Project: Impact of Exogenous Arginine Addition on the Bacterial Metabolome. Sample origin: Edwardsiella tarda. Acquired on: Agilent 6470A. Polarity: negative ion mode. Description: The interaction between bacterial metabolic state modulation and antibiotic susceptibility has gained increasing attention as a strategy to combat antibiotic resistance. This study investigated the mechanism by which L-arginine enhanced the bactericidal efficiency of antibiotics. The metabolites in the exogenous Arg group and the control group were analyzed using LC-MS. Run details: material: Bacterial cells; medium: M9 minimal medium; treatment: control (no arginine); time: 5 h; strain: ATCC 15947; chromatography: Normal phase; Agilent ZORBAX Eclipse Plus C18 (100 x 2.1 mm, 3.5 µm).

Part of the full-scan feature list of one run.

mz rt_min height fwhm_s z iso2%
416.846 1.23 9.4e5 6 1 42
488.828 1.23 8.7e5 5 - -
262.911 1.23 8.3e5 7 - -
156.894 1.23 8.0e5 150 - -
316.947 1.23 7.3e5 3 - -
392.846 1.23 6.7e5 6 - -
445.831 1.23 6.2e5 5 - -
173.006 1.23 5.9e5 6 - -
396.890 1.23 5.5e5 4 - -
178.977 1.24 5.1e6 7 1 -
199.898 1.24 3.3e6 11 - -
206.972 1.24 3.2e6 7 - -
209.926 1.24 2.3e6 94 - -
189.869 1.24 1.9e6 15 - -
152.977 1.24 1.1e6 7 - -
329.838 1.24 9.6e5 7 - -
190.887 1.24 8.4e5 83 - -
141.911 1.24 8.3e5 34 - -
159.893 1.24 8.3e5 186 - -
211.917 1.24 7.6e5 11 - -
154.973 1.25 9.7e5 5 - -
118.925 1.26 1.2e6 2 - -
282.036 1.28 5.2e6 5 1 -
140.011 1.28 2.8e6 5 - -
172.957 1.28 2.6e6 5 - -
380.952 1.28 1.1e6 4 - -
232.924 1.28 8.8e5 5 - -
104.034 1.28 6.8e5 4 - -
191.866 1.28 6.6e5 15 - -
350.023 1.28 6.1e5 4 - -
317.880 1.28 5.8e5 5 - -
362.948 1.29 1.2e6 4 - -
218.963 1.29 1.1e6 5 - -
208.934 1.29 9.8e5 85 - -
429.892 1.29 7.9e5 4 - -
429.104 1.29 7.9e5 4 - -
451.086 1.29 7.8e5 3 - -
274.004 1.29 7.6e5 4 - -
344.006 1.29 6.9e5 4 - -
482.015 1.29 6.9e5 3 - -
